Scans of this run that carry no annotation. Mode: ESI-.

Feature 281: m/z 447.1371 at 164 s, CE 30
50.963 (2); 53.958 (2); 78.958 (4); 100.010 (3); 130.992 (8); 144.991 (8); 149.001 (3); 200.858 (3); 447.136 (100)

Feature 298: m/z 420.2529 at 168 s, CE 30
102.948 (5); 146.938 (8); 374.246 (100); 375.250 (19)

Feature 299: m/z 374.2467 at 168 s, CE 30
116.110 (7); 125.097 (6); 129.147 (7); 147.036 (8); 179.173 (7); 374.247 (100)

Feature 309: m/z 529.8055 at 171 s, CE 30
55.822 (30); 69.533 (30); 91.572 (49); 91.578 (100); 111.327 (35); 147.025 (36); 152.013 (30); 167.285 (38)

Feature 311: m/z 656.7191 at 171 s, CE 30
81.551 (24); 91.577 (100); 123.500 (23); 123.510 (29); 131.740 (30); 154.556 (28); 164.562 (25); 215.038 (25); 382.982 (31); 433.833 (27)

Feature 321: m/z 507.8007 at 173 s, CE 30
97.081 (89); 115.000 (89); 346.697 (99); 481.426 (100)

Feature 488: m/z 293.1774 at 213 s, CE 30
100.029 (5); 178.977 (12); 195.023 (6); 220.146 (32); 221.155 (96); 222.159 (10); 236.106 (100); 237.109 (14); 293.177 (10)

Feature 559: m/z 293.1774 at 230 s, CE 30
55.972 (11); 103.919 (15); 119.838 (14); 178.978 (28); 188.189 (14); 192.116 (18); 193.160 (100); 194.163 (17); 249.187 (30); 293.177 (50)

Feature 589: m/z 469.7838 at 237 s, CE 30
50.019 (29); 63.977 (29); 134.103 (32); 146.960 (31); 174.956 (100); 239.296 (33); 351.127 (50)

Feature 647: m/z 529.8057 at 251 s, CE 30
132.097 (72); 146.938 (88); 157.203 (75); 180.893 (87); 182.024 (81); 280.291 (88); 417.699 (97); 463.549 (100); 516.230 (100)

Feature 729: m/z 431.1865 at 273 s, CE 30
50.998 (73); 104.969 (73); 109.976 (92); 186.031 (100); 315.016 (98); 387.192 (88)

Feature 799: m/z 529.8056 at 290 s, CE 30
53.053 (48); 108.026 (63); 146.937 (100); 159.153 (66); 193.869 (64); 365.962 (75)

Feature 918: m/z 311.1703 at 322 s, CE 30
96.107 (4); 101.905 (5); 103.919 (8); 118.964 (4); 136.909 (8); 146.960 (7); 174.956 (8); 183.012 (6); 311.170 (100)

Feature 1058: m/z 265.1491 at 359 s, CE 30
96.959 (48); 112.985 (3); 152.894 (5); 219.845 (3); 265.149 (100)

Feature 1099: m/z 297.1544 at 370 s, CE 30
64.891 (4); 81.875 (5); 90.930 (3); 92.066 (4); 94.994 (10); 144.991 (8); 183.012 (13); 213.841 (6); 297.154 (100)

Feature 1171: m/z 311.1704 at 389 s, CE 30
72.978 (4); 146.961 (10); 174.956 (12); 183.012 (11); 185.202 (6); 267.869 (6); 311.170 (100)

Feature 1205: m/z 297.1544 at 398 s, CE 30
72.878 (6); 94.994 (8); 103.920 (11); 108.102 (7); 130.035 (7); 144.990 (22); 174.167 (7); 213.842 (7); 297.154 (100)

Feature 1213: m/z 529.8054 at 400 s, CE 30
88.928 (69); 90.022 (69); 126.979 (71); 182.133 (66); 355.169 (100)

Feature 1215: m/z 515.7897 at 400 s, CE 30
53.160 (16); 72.062 (18); 81.772 (20); 82.176 (19); 91.575 (100); 93.284 (22); 145.477 (22); 215.211 (25); 275.524 (24)

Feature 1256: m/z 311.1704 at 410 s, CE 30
65.988 (5); 80.080 (4); 103.919 (6); 103.986 (5); 116.142 (5); 130.991 (6); 146.939 (6); 150.080 (4); 174.956 (13); 311.170 (100)

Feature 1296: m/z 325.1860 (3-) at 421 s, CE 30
91.576 (13); 134.987 (13); 136.909 (12); 174.955 (10); 178.978 (34); 190.922 (9); 206.917 (10); 250.908 (13); 268.920 (9); 325.185 (100)

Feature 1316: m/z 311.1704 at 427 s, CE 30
78.880 (4); 87.925 (4); 136.909 (9); 146.937 (4); 146.961 (8); 174.956 (11); 182.791 (6); 183.012 (7); 214.136 (4); 311.170 (100)

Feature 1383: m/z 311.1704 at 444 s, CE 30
174.955 (8); 183.012 (5); 183.149 (3); 311.170 (100)

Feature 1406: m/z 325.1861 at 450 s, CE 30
103.919 (8); 134.987 (15); 146.961 (7); 178.977 (17); 183.013 (6); 206.918 (7); 212.879 (10); 268.919 (9); 279.857 (7); 325.186 (100)

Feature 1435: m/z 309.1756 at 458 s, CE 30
96.959 (23); 102.948 (7); 103.919 (15); 146.938 (15); 174.878 (5); 178.978 (9); 193.861 (7); 197.877 (10); 236.880 (6); 309.175 (100)

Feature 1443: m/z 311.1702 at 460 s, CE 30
51.910 (3); 74.992 (3); 131.152 (3); 136.909 (4); 146.937 (4); 174.956 (8); 183.012 (8); 311.170 (100)

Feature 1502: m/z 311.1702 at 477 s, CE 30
76.902 (1); 115.920 (1); 146.960 (2); 158.977 (1); 173.173 (1); 174.954 (2); 183.012 (13); 188.205 (1); 204.989 (1); 311.170 (100)

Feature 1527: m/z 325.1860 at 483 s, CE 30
103.920 (6); 134.987 (13); 136.909 (5); 178.977 (16); 183.011 (6); 212.880 (12); 250.906 (5); 268.919 (9); 279.858 (7); 325.185 (100)

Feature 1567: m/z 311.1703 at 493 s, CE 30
141.037 (1); 174.956 (3); 183.012 (8); 265.131 (2); 311.170 (100)

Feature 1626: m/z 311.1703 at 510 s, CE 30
70.949 (1); 103.919 (2); 158.977 (2); 174.956 (3); 183.011 (7); 184.021 (2); 216.010 (4); 263.939 (1); 267.119 (1); 311.170 (100)

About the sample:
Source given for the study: Reticulitermes speratus
Acquired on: Q Exactive
Run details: isolate: QF_MT548; tissue: Queen food; organism: Reticulitermes speratus
